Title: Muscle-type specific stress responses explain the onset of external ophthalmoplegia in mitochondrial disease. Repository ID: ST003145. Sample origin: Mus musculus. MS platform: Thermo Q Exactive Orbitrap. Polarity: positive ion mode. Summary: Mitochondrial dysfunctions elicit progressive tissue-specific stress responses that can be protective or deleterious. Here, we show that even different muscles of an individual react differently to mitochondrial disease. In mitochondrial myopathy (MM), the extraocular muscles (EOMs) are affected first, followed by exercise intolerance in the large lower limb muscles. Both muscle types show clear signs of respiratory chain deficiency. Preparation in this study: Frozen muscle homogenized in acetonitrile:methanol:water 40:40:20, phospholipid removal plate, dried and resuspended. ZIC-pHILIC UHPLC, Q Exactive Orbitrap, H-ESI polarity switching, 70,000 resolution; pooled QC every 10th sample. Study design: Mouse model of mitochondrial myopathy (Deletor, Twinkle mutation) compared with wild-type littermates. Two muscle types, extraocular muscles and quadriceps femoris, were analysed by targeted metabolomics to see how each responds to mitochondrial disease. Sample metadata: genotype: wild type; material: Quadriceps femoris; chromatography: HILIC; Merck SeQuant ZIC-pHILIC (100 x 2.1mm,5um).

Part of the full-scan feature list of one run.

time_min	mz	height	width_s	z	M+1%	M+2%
9.15	476.600	2.7e5	9	-	-	-
9.15	60.045	2.7e5	19	-	-	-
9.15	488.551	2.6e5	9	-	-	-
9.15	536.603	2.6e5	11	-	-	-
9.15	142.083	2.6e5	13	-	-	-
9.15	434.649	2.2e5	11	-	-	-
9.15	510.579	2.1e5	11	-	-	-
9.15	396.652	2.0e5	7	-	-	-
9.15	468.586	1.8e5	7	-	-	-
9.15	466.589	1.7e5	7	-	-	-
9.15	330.733	1.7e5	9	-	-	-
9.15	560.485	1.6e5	7	-	-	-
9.15	192.821	1.6e5	9	-	-	-
9.15	239.832	1.6e5	5	-	-	-
9.15	762.538	1.4e5	8	-	-	-
9.15	586.509	1.3e5	7	-	-	-
9.15	461.041	1.1e5	7	-	-	-
9.17	141.999	2.2e5	11	-	-	-
9.17	538.601	2.1e5	8	-	-	-
9.17	241.829	1.5e5	6	-	-	-
9.17	342.683	1.5e5	8	-	-	-
9.19	282.156	1.1e6	12	-	-	-
9.19	588.652	3.9e5	16	-	-	-
9.19	548.535	9.3e4	7	-	-	-
9.21	388.720	1.4e6	22	-	-	-
9.21	59.061	1.2e6	9	-	-	-
9.21	217.911	2.3e5	12	-	-	-
9.21	156.102	2.3e5	8	-	-	-
9.21	449.225	1.9e5	9	-	-	-
9.21	209.154	1.3e5	7	-	-	-
9.21	654.628	1.0e5	7	-	-	-
9.21	198.923	9.1e4	8	-	-	-
9.23	452.718	9.8e5	23	-	-	-
9.23	614.675	4.8e5	8	-	-	-
9.23	488.676	2.1e5	6	-	-	-
9.23	193.082	9.5e4	6	-	-	-
9.25	254.803	6.0e5	22	-	-	-
9.25	176.883	5.3e5	13	-	-	-
9.25	277.195	1.5e5	7	-	-	-
9.25	323.984	1.1e5	12	-	-	-
9.27	338.832	2.5e6	9	-	-	-
9.27	438.788	1.8e6	7	-	-	-
9.27	167.049	1.3e6	9	-	-	-
9.27	638.701	1.2e6	6	-	-	-
9.27	390.974	1.2e6	6	-	-	-
9.27	576.701	8.2e5	5	-	-	-
9.27	416.741	7.9e5	7	-	-	-
9.27	372.752	6.3e5	8	-	-	-
9.27	640.698	5.4e5	6	-	-	-
9.27	676.656	3.6e5	6	-	-	-
9.27	452.700	3.2e5	7	-	-	-
9.27	578.698	2.8e5	5	-	-	-
9.28	278.830	2.4e6	8	-	-	-
9.28	378.786	1.9e6	9	-	-	-
9.28	414.744	1.7e6	9	-	-	-
9.28	370.754	1.7e6	8	-	-	-
9.28	538.745	1.6e6	6	-	-	-
9.28	478.742	1.2e6	7	-	-	-
9.28	340.830	8.3e5	8	-	-	-
9.28	176.867	8.1e5	15	-	-	-
9.28	214.091	7.7e5	16	-	-	-
9.28	318.783	5.8e5	5	-	-	-
9.28	392.971	5.7e5	5	-	-	-
9.28	540.743	4.9e5	7	-	-	-
9.28	490.930	4.3e5	6	-	-	-
9.28	252.048	3.6e5	19	-	-	-
9.28	386.240	3.6e5	12	-	-	-
9.28	380.784	3.6e5	3	-	-	-
9.28	280.828	2.3e5	6	-	-	-
9.30	453.221	4.1e5	6	-	-	-
9.32	96.068	2.4e6	5	-	-	-
9.32	616.910	1.5e6	21	-	-	-
9.32	492.909	4.4e5	6	-	-	-
9.34	716.865	6.0e5	7	-	-	-
9.36	241.109	2.6e6	17	-	-	-
9.36	81.045	1.3e6	23	-	-	-
9.36	554.909	1.2e6	19	-	-	-
9.36	696.076	9.1e5	13	-	-	-
9.36	618.908	6.4e5	9	-	-	-
9.36	61.906	3.3e5	6	-	-	-
9.38	241.153	1.7e6	10	-	-	-
9.38	351.158	1.0e6	9	-	-	-
9.38	241.157	1.0e6	20	-	-	-
9.38	606.014	6.1e5	9	-	-	-
9.40	176.128	2.2e6	12	-	-	-
9.40	171.096	2.0e6	19	-	-	-
9.40	124.087	1.7e6	17	-	-	-
9.40	241.168	1.1e6	13	-	-	-
9.40	241.098	9.9e5	12	-	-	-
9.40	122.070	9.9e5	13	-	-	-
9.40	240.831	5.7e5	9	-	-	-
9.40	68.049	5.3e5	10	-	-	-
9.40	57.688	5.0e5	8	-	-	-
9.42	60.281	2.2e6	16	-	-	-
9.42	677.224	9.5e5	5	-	-	-
9.42	576.141	8.3e5	8	-	-	-
9.44	109.076	2.3e6	10	-	-	-
9.44	121.567	2.1e6	9	-	-	-
9.44	141.582	1.6e6	15	-	-	-
9.44	715.179	1.3e6	7	2	79	-
